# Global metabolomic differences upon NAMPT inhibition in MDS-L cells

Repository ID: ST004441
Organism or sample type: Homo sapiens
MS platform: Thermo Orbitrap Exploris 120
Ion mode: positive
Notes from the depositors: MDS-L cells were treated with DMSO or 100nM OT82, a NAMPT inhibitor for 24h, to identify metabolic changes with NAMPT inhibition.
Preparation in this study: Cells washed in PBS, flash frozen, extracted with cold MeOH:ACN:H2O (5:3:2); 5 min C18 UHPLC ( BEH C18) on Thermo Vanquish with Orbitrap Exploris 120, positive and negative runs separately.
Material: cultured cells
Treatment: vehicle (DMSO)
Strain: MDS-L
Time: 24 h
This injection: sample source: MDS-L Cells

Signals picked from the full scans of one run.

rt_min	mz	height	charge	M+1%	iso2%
1.40	241.884	2.7e4	-	-	-
1.40	256.938	2.6e4	-	-	-
1.41	236.939	2.8e5	-	-	-
1.41	101.096	1.8e5	-	-	-
1.41	154.967	8.5e4	-	-	-
1.41	101.012	7.0e4	-	-	-
1.41	208.944	6.7e4	-	-	-
1.41	69.070	5.8e4	-	-	-
1.41	283.370	4.6e4	-	-	-
1.41	73.065	4.6e4	-	-	-
1.41	132.004	4.1e4	-	-	-
1.41	201.973	3.7e4	-	-	-
1.41	481.817	3.4e4	-	-	-
1.41	230.918	3.2e4	-	-	-
1.41	172.994	3.0e4	-	-	-
1.41	449.791	2.8e4	-	-	-
1.41	267.385	2.7e4	-	-	-
1.41	159.969	3.5e5	-	-	-
1.41	120.081	1.6e5	-	-	-
1.41	151.035	8.7e4	-	-	-
1.41	163.060	4.6e4	-	-	-
1.41	155.975	3.4e4	-	-	-
1.42	99.014	3.2e5	-	-	-
1.42	148.019	6.2e4	-	-	-
1.42	88.004	5.7e4	-	-	-
1.42	86.506	3.7e4	-	-	-
1.42	299.258	2.6e4	-	-	-
1.42	110.522	1.0e5	-	-	-
1.42	143.040	9.4e4	-	-	-
1.42	167.999	7.4e4	-	-	-
1.42	140.962	4.2e4	-	-	-
1.42	105.016	3.6e4	-	-	-
1.42	259.894	3.4e4	-	-	-
1.42	163.965	3.3e4	-	-	-
1.43	112.520	6.1e4	-	-	-
1.43	139.982	5.9e4	-	-	-
1.43	107.020	4.2e4	-	-	-
1.43	90.005	3.4e4	-	-	-
1.43	83.038	9.9e4	-	-	-
1.43	87.004	2.9e5	-	-	-
